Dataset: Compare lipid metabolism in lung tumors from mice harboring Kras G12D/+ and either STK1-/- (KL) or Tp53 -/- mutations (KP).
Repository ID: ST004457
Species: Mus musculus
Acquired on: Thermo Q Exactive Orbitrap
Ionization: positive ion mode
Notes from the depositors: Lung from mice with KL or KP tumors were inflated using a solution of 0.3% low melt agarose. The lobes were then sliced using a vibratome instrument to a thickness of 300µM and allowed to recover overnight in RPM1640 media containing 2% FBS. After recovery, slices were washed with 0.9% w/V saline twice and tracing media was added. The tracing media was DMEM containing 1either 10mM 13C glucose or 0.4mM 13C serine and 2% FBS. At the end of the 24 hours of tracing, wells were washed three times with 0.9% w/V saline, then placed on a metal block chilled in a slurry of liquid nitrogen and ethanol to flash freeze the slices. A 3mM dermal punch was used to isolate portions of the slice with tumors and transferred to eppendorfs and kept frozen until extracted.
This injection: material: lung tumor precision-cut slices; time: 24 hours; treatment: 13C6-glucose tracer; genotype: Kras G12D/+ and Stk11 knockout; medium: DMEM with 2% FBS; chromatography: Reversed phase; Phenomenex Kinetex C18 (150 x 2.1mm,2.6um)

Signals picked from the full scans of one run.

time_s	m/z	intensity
854	798.745	5.1e6
854	664.587	4.8e6
854	802.758	1.4e6
854	719.644	1.1e6
854	801.695	7.3e5
854	555.534	6.0e6
854	834.637	7.6e5
854	807.777	7.0e5
855	677.655	1.2e6
855	612.607	2.3e6
855	654.666	1.7e6
855	636.655	1.3e6
855	876.684	1.0e6
856	570.545	3.3e6
856	526.482	7.7e5
856	933.847	7.5e5
856	829.687	6.3e5
856	1296.251	4.1e6
856	553.519	2.7e6
856	622.577	1.9e6
856	662.676	7.4e5
856	804.765	6.8e5
856	576.506	6.4e5
857	686.584	1.9e6
857	613.611	1.3e6
857	699.607	9.2e5
857	1577.378	8.4e5
857	1503.364	7.5e5
857	646.673	6.3e5
857	1318.233	4.0e6
857	707.677	1.9e6
857	818.663	1.4e6
857	828.683	1.3e6
857	722.593	1.2e6
858	783.762	1.4e6
858	1579.378	9.6e5
858	902.700	8.1e5
858	891.860	8.0e5
858	509.493	7.9e5
858	930.839	7.3e5
858	883.833	3.1e6
858	970.785	1.6e6
859	706.538	6.2e6
859	760.585	5.3e6
859	733.557	5.0e6
859	811.669	4.7e6
859	703.574	3.1e6
859	718.575	2.7e6
859	810.600	2.6e6
859	806.569	2.4e6
859	721.589	2.3e6
859	786.600	2.2e6
859	768.553	2.1e6
859	724.527	1.9e6
859	737.579	1.9e6
859	736.576	1.8e6
859	752.558	1.7e6
859	788.617	1.6e6
859	720.591	1.4e6
859	730.537	1.1e6
859	750.543	1.0e6
859	920.770	1.0e6
859	768.589	7.9e5
859	848.769	7.2e5
859	642.545	6.6e5
859	740.522	6.1e5
859	979.824	6.1e5
859	782.759	2.2e6
859	931.842	2.0e6
859	848.693	1.1e6
860	814.712	9.6e5
860	886.860	7.5e5
860	802.632	3.4e6
860	820.733	1.8e6
860	622.537	1.1e6
860	874.653	6.8e5
861	847.689	1.8e6
861	596.591	1.1e6
861	594.584	9.1e5
861	932.843	9.0e5
861	597.545	7.3e5
861	592.578	7.2e5
861	598.598	6.8e5
861	608.631	6.6e5
861	629.622	6.3e5
861	929.834	1.7e6
861	619.527	1.4e6
861	893.867	6.6e5
861	878.760	6.5e5
861	889.854	6.5e5
862	852.684	2.1e6
862	704.582	1.7e6
862	707.592	9.9e5
863	933.809	1.7e6
863	633.567	1.5e6
863	709.599	8.9e5
863	551.571	7.8e5
863	584.601	6.9e5
863	853.687	1.2e6
863	565.567	9.4e5
863	635.574	7.9e5
863	547.557	7.6e5
863	550.568	6.8e5
863	586.608	6.7e5
864	828.647	5.4e6
864	845.682	4.7e6
864	652.642	3.8e6
864	977.816	3.6e6
864	634.631	2.5e6
864	654.649	2.4e6
864	1318.235	1.8e6
864	628.551	1.6e6
864	636.638	1.5e6
864	578.521	1.5e6
864	955.753	1.4e6
864	947.727	1.3e6
864	758.383	1.2e6
864	606.618	1.1e6
864	549.564	9.3e5
864	558.544	8.9e5
864	567.574	8.8e5
864	569.581	7.3e5
864	666.688	7.3e5
864	1225.137	6.9e5
865	695.620	7.5e5
865	607.622	7.2e5
865	866.662	6.8e5
866	653.645	1.5e6
866	601.517	1.2e6
866	631.566	5.0e6
866	596.561	4.9e6
866	876.647	4.3e6
867	927.741	4.9e6
867	932.806	2.7e6
867	878.700	2.0e6
867	630.554	2.0e6
867	846.686	1.8e6
867	884.837	1.1e6
867	613.555	9.4e5
867	1317.210	1.4e6
867	678.618	1.1e6
867	1321.162	1.1e6
868	955.805	8.5e5
868	967.818	7.8e5
868	822.673	6.6e5
868	932.865	6.2e5
868	908.806	5.9e6
868	931.753	4.6e6
868	913.762	6.5e5
869	871.698	5.0e6
869	1315.203	2.9e6
869	653.549	2.7e6
869	946.725	2.2e6
869	696.626	2.1e6
869	658.640	1.3e6
869	675.531	1.3e6
869	943.714	1.2e6
869	889.785	9.7e5
869	1002.840	9.5e5
869	688.551	6.7e5
869	892.678	6.6e5
869	1017.936	6.2e5
870	956.807	9.5e5
870	985.890	6.6e5
870	872.701	1.7e6
870	638.676	1.2e6
870	642.689	1.1e6
870	697.629	1.1e6
870	687.547	9.6e5
870	1320.159	8.6e5
870	935.873	7.7e5
870	650.715	6.5e5
870	634.662	6.3e5
870	981.768	6.2e5
871	626.635	6.1e6
871	887.780	5.2e6
871	628.642	3.9e6
871	902.760	1.7e6
871	873.704	1.6e6
871	835.776	1.5e6
871	839.789	1.3e6
871	854.699	9.1e5
871	652.722	8.2e5
871	648.553	7.7e5
871	821.729	5.1e6
871	608.560	3.8e6
871	645.543	3.7e6
871	839.697	3.5e6
871	1000.835	3.0e6
871	885.773	2.5e6
871	846.292	1.8e6
871	831.763	1.6e6
871	636.669	9.5e5
871	827.749	9.4e5
871	654.729	7.0e5
872	643.597	4.6e6
872	693.613	1.5e6
872	623.561	1.5e6
872	695.558	1.4e6
872	875.633	7.1e5
872	875.712	6.2e5
873	668.654	4.4e6
873	976.833	1.3e6
873	958.787	1.0e6
874	919.848	6.7e6
874	659.583	2.8e6
874	654.566	2.5e6
874	657.576	2.5e6
874	673.578	1.9e6
874	874.630	1.1e6
874	584.561	6.8e5
874	843.731	2.2e6
874	603.533	2.1e6
874	772.687	1.2e6
875	631.566	6.2e6
875	654.552	1.1e6
875	959.789	8.0e5
875	855.668	7.6e5
875	531.462	7.0e5
875	661.681	6.2e5
876	944.710	2.3e6
876	662.685	1.3e6
876	1025.827	9.6e5
876	654.658	4.2e6
876	921.855	1.4e6
876	613.555	9.1e5
877	672.626	4.7e6
877	828.647	4.0e6
877	961.795	1.4e6
877	716.618	1.2e6
877	658.671	1.1e6
877	735.605	3.7e6
877	651.532	1.8e6
877	660.678	1.2e6
877	666.697	1.2e6
877	657.667	1.0e6
877	851.697	6.7e5
877	745.639	6.5e5
877	845.738	6.1e5
878	770.681	6.6e6
878	731.592	5.4e6
878	629.550	4.6e6
878	884.770	4.0e6
878	728.582	3.1e6
878	656.570	1.9e6
878	938.852	8.3e5
878	658.611	6.5e5
878	1022.817	9.1e5
878	694.670	7.0e5
879	897.709	2.3e6
879	978.760	7.8e5
879	655.566	3.5e6
879	677.547	2.2e6
879	916.676	9.4e5
880	706.538	6.8e6
880	760.585	6.3e6
880	758.569	5.2e6
880	811.669	4.7e6
880	782.569	4.0e6
880	703.575	4.0e6
880	810.601	2.7e6
880	718.574	2.7e6
880	724.527	2.5e6
880	806.569	2.5e6
880	737.579	2.3e6
880	786.601	2.3e6
880	768.553	2.2e6
880	788.617	1.7e6
880	748.527	1.7e6
880	720.590	1.7e6
880	575.503	1.6e6
880	752.559	1.4e6
880	787.668	1.4e6
880	730.538	1.4e6
880	756.552	1.3e6
880	785.578	1.0e6
880	768.590	9.5e5
880	763.593	9.5e5
880	834.600	9.3e5
880	750.544	9.1e5
880	647.616	6.8e5
880	754.536	6.2e5
881	997.804	1.7e6
881	980.767	1.2e6
881	977.757	9.3e5
882	666.604	1.1e6
882	923.724	8.7e5
882	1001.816	6.2e5
883	662.644	2.4e6
883	607.566	7.8e5
883	936.839	7.1e5
884	644.634	1.7e6
884	622.577	7.5e5
884	886.821	7.3e5
884	982.879	1.1e6
884	958.822	1.1e6
884	874.709	8.9e5
885	920.710	3.7e6
885	955.845	1.4e6
885	1000.813	1.2e6
886	709.599	2.6e6
887	704.582	2.8e6
887	707.592	2.8e6
887	708.595	2.1e6
887	943.816	8.0e5
887	896.708	3.1e6
887	915.820	1.3e6
888	931.773	1.5e6
888	954.844	1.4e6
888	931.805	6.9e5
889	648.592	4.7e6
889	954.819	1.4e6
889	862.733	1.3e6
889	982.821	6.5e5
889	811.668	2.3e6
889	907.754	2.3e6
889	761.590	1.7e6
889	703.574	1.6e6
889	810.601	1.6e6
889	718.574	1.5e6
889	657.581	1.5e6
889	721.668	1.5e6
889	724.527	1.5e6
889	786.601	1.3e6
889	788.617	1.0e6
889	787.669	6.6e5
889	769.557	6.3e5
890	906.790	4.9e6
890	953.817	3.7e6
890	676.660	3.1e6
890	861.731	2.1e6
890	919.716	1.2e6
891	699.647	9.9e5
891	908.757	7.9e5
891	695.632	6.5e5
891	683.592	4.5e6
891	720.665	2.7e6
891	697.639	6.9e5
891	691.619	6.4e5
892	685.598	5.2e6
892	680.582	5.3e6
892	903.740	5.0e6
892	828.684	6.3e5
893	863.780	6.5e6
893	976.833	4.0e6
893	599.503	2.9e6
893	862.776	1.4e6
893	832.726	6.8e5
893	701.652	6.7e5
893	624.592	9.6e5
894	852.744	1.3e6
894	859.785	9.4e5
894	860.770	5.6e6
894	864.784	3.7e6
894	937.795	2.0e6
894	600.506	1.4e6
894	858.694	7.1e5
894	693.624	6.6e5
895	952.832	3.2e6
895	578.522	1.0e6
895	811.795	6.1e5
895	897.731	1.2e6
896	855.777	8.7e5
896	940.807	7.3e5
896	1498.409	1.3e6
896	865.787	1.3e6
896	810.791	1.2e6
896	860.676	1.1e6
897	831.723	2.2e6
897	552.497	1.3e6
897	830.781	9.9e5
897	692.619	8.1e5
897	935.789	1.2e6
897	835.798	1.2e6
897	737.621	9.4e5
897	852.765	7.1e5
898	827.709	3.0e6
898	674.607	2.6e6
898	1499.410	1.9e6
898	733.608	1.5e6
898	831.783	1.4e6
898	880.813	1.3e6
898	730.597	8.1e5
898	1684.533	7.5e5
899	638.644	3.0e6
899	914.817	2.0e6
899	554.513	1.4e6
899	938.797	1.2e6
899	978.841	1.2e6
899	1440.990	9.7e5
899	573.487	7.3e5
899	1023.820	7.1e5
899	766.634	7.0e5
899	843.683	6.6e5
899	934.785	1.5e6
899	883.762	1.5e6
899	830.699	9.8e5
900	1685.537	6.6e5
900	998.817	1.5e6
900	549.487	1.2e6
